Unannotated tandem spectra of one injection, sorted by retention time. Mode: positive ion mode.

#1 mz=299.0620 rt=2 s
91.0579 22
268.9966 22
269.2676 12
285.0282 100
299.0621 43

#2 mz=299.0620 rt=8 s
64.0964 10
73.0474 17
91.0576 23
166.2063 11
220.2088 52
268.9973 38
283.0487 15
285.0282 100
299.0639 30

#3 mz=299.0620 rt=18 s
73.0477 23
91.0576 27
220.2004 63
227.0406 15
268.9966 54
283.0506 37
285.0280 100
299.0605 61

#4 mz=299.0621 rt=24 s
91.0583 4
182.8985 4
204.0644 3
220.2012 14
266.9992 5
281.0511 6
283.0300 21
285.0282 13
294.9918 3
299.0620 100

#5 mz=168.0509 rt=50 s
95.0608 7
110.8905 3
116.9674 3
139.9823 4
140.0568 4
158.0664 100
162.9935 4
168.0523 3

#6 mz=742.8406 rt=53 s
90.9773 99
158.9642 10
204.9582 5
220.9350 70
226.9514 6
272.9445 5
288.9221 100
288.9597 4
334.9161 11
402.9019 7

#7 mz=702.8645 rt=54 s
90.9773 67
158.9644 58
226.9518 100
294.9391 3
362.9267 6

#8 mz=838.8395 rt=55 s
90.9773 49
158.9644 50
226.9518 100
226.9718 1
294.8812 1
294.9386 5
362.8688 1
362.9265 18
430.9138 6

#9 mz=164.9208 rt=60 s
62.9825 50
63.9919 2
164.9206 100

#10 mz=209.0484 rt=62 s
148.8811 65
203.9363 75
209.0469 100

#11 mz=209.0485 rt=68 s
57.8346 94
65.1684 77
80.4213 93
114.4298 100
138.8408 83

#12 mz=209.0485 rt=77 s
65.0477 49
98.9808 55
145.1848 53
203.9384 100

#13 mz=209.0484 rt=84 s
70.0659 32
132.0590 22
135.0228 33
153.0339 25
185.9287 22
203.9382 100

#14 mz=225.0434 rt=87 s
94.1021 4
104.9225 4
220.1737 19
225.0433 100

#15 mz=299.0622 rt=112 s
91.0578 4
111.9561 3
215.0610 3
220.2288 9
266.9999 7
268.9966 3
281.0523 7
283.0293 22
285.0288 7
299.0620 100

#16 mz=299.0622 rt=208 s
73.0476 4
91.0575 3
220.2053 6
220.2298 7
266.9981 5
268.9974 4
281.0503 4
283.0302 20
285.0282 11
299.0620 100

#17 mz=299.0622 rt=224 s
81.0547 4
91.0580 4
220.2184 11
281.0510 5
283.0283 20
283.7577 4
285.0289 5
299.0622 100

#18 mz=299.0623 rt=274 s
172.0301 3
218.0450 18
218.0705 8
266.9995 4
281.0533 7
283.0316 21
285.0281 7
299.0624 100

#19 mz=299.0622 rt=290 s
91.0580 5
98.9724 3
132.9166 4
220.2243 16
281.0522 6
283.0288 20
285.0286 7
299.0621 100

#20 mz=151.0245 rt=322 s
93.0706 43
128.0195 62
151.0245 100

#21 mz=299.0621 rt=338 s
75.0272 5
220.2308 19
283.0294 21
285.0262 6
299.0616 100

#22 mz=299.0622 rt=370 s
74.0971 7
99.9771 6
103.8721 5
140.9330 5
220.2803 24
283.0295 18
285.0283 13
299.0616 100

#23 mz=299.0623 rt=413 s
153.0884 5
174.8393 5
220.2054 12
220.2311 18
281.0533 7
283.0308 20
285.0283 14
299.0621 100

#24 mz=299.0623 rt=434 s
91.0579 9
103.0195 7
209.2233 7
220.2162 25
263.1212 6
281.0513 8
283.0298 22
299.0620 100

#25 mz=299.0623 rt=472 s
54.0265 7
77.0927 6
204.1857 8
220.2091 11
220.2335 17
283.0318 21
285.0280 8
299.0621 100

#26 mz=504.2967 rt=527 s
50.9714 5
57.0706 10
74.0972 100
87.1017 6
163.8661 6
217.9474 20
217.9742 25
303.3375 9
311.0154 6
314.7805 6

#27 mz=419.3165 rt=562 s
57.0707 46
71.0863 100
75.8986 6
77.0016 7
85.1020 40
149.0238 76

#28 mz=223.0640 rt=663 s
91.0580 41
93.4701 13
209.0123 19
218.5324 100
223.0640 51

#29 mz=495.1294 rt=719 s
89.0604 7
124.9381 12
288.9590 6
303.3221 12
324.2981 6
331.1041 12
351.8357 6
377.9633 7
401.1455 7
495.1294 100

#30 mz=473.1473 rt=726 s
60.9243 5
72.8916 5
218.1962 41
303.3323 9
352.3056 6
409.1755 100
443.1540 5
473.1467 80

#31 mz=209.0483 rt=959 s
71.6403 41
84.5452 35
98.7006 41
176.3456 40
197.1781 52
209.0482 100

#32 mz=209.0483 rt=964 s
51.9145 26
125.0822 91
136.0743 27
209.0473 100

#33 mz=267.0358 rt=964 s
73.0474 63
91.0580 100
155.9483 13
210.9345 14
224.7652 14
229.0013 28
252.9836 21
267.0330 22

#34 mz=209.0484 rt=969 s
52.0005 25
125.0823 100
131.8754 28
186.1583 27
209.0479 71

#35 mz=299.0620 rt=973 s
91.0578 30
220.2232 38
268.9972 28
285.0293 100
299.0630 81

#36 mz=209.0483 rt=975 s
59.8975 21
64.9646 25
125.0827 100
187.8071 30
209.0480 54

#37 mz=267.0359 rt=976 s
73.0476 49
88.8719 10
91.0581 100
224.7522 19
227.0233 14
229.0019 32
240.9428 9
247.0131 9
252.9834 27
267.0327 18

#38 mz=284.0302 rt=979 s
73.0472 32
91.0579 35
181.0731 21
224.7664 31
269.9722 100
270.0022 31

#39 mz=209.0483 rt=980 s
67.5718 12
68.6524 13
87.8595 13
93.6372 12
125.0826 100
180.3895 14
209.0488 20

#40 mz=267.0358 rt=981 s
73.0472 55
88.0468 9
91.0578 100
229.0007 25
247.0116 14
252.9837 22
265.0198 11
267.0325 16

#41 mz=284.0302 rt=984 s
62.0593 17
157.1397 22
187.0796 20
224.7687 28
234.0744 18
267.9973 32
269.9729 100

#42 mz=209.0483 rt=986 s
125.0824 100
169.2087 23
199.9934 18
209.0484 49

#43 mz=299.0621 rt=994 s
57.9690 17
91.0576 26
115.1103 16
155.8940 19
220.2284 32
220.2532 35
268.9966 35
285.0291 100
299.0629 82

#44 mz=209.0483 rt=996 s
53.7408 12
69.3445 11
75.4573 10
125.0826 100
138.8704 13
139.4679 11
209.0475 27

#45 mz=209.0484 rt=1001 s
54.0533 18
67.0593 19
125.0826 100
180.9840 24
209.0480 61

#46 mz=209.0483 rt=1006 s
125.0825 99
175.0910 39
204.1848 43
209.0481 100

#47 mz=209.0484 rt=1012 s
59.9517 30
125.0826 88
209.0483 100

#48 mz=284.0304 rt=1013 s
73.0476 22
88.0529 20
93.0548 28
196.8396 25
224.7636 40
269.9780 100
270.0031 46

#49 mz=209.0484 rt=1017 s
75.6176 37
91.6704 44
96.1844 39
118.7253 39
209.0472 100

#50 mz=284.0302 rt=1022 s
70.0495 18
73.0479 23
74.8947 16
78.8774 15
91.0582 26
92.0394 15
232.7389 16
269.9727 100
270.0040 35
277.8174 20

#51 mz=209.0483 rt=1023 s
69.0702 14
125.0829 100
167.0927 20
209.0480 45

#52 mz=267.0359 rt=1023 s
69.9674 8
70.0832 8
73.0475 57
91.0581 100
224.7662 19
227.0231 13
229.0012 18
229.2038 9
233.1350 9
252.9827 19

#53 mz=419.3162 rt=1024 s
57.0706 56
71.0863 100
85.1018 48
149.0236 92
178.9153 5
201.0393 6
415.1786 5

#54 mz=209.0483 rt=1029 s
125.0823 100
151.1768 14
209.0476 50

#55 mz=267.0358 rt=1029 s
73.0475 69
91.0579 100
144.1104 9
224.7666 20
227.0217 16
229.0013 45
247.0123 11
252.9840 28
265.0211 19
267.0322 18

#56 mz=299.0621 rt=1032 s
73.0473 30
91.0582 19
94.9757 15
165.9877 14
220.2352 63
227.0412 17
268.9981 36
282.6948 14
285.0288 100
299.0611 30

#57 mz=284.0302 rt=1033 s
91.0576 32
93.0547 16
135.9637 10
266.9493 10
269.9732 100

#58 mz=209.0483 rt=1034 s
71.9025 23
91.0574 30
125.0825 76
209.0479 100

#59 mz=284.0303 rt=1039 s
91.0580 28
268.0234 15
269.9795 100
270.0041 27

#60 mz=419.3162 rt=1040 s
57.0706 43
71.0863 100
85.1019 40
149.0238 88
184.9932 4
224.2355 9
395.3566 5

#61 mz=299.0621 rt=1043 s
73.0476 13
91.0579 36
115.8994 12
220.2373 53
268.9971 29
283.0521 20
285.0288 100
299.0611 50

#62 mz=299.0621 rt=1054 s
73.0474 20
91.0579 29
163.1772 11
220.2361 47
227.0389 15
268.9958 43
271.2086 12
283.0488 11
285.0291 100
299.0615 48

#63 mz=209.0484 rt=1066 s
125.0825 100
167.0916 20
209.0473 60

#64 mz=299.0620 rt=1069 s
69.9389 11
73.0477 13
84.0714 10
91.0581 27
220.2389 48
268.9977 35
285.0284 100
299.0620 34

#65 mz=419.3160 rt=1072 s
57.0706 54
71.0863 100
85.1018 49
149.0236 78
225.8544 5
389.9303 6

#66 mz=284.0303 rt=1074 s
73.0479 20
91.0580 39
93.0548 14
268.9765 12
269.9783 100
270.0038 32

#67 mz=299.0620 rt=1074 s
91.0577 13
220.2472 53
268.9959 34
285.0291 100
299.0617 38

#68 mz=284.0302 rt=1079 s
73.0474 21
91.0578 33
93.0543 18
103.1197 11
166.0437 10
269.9774 100
270.0010 40

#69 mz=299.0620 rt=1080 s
57.9294 10
91.0578 25
220.2392 46
268.9973 22
285.0286 100
299.0621 48

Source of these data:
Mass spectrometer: Q Exactive HF
Medium: BG11
Extract: 80% methanol
Treatment: CutA protein flow injection
Run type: medium control
Project: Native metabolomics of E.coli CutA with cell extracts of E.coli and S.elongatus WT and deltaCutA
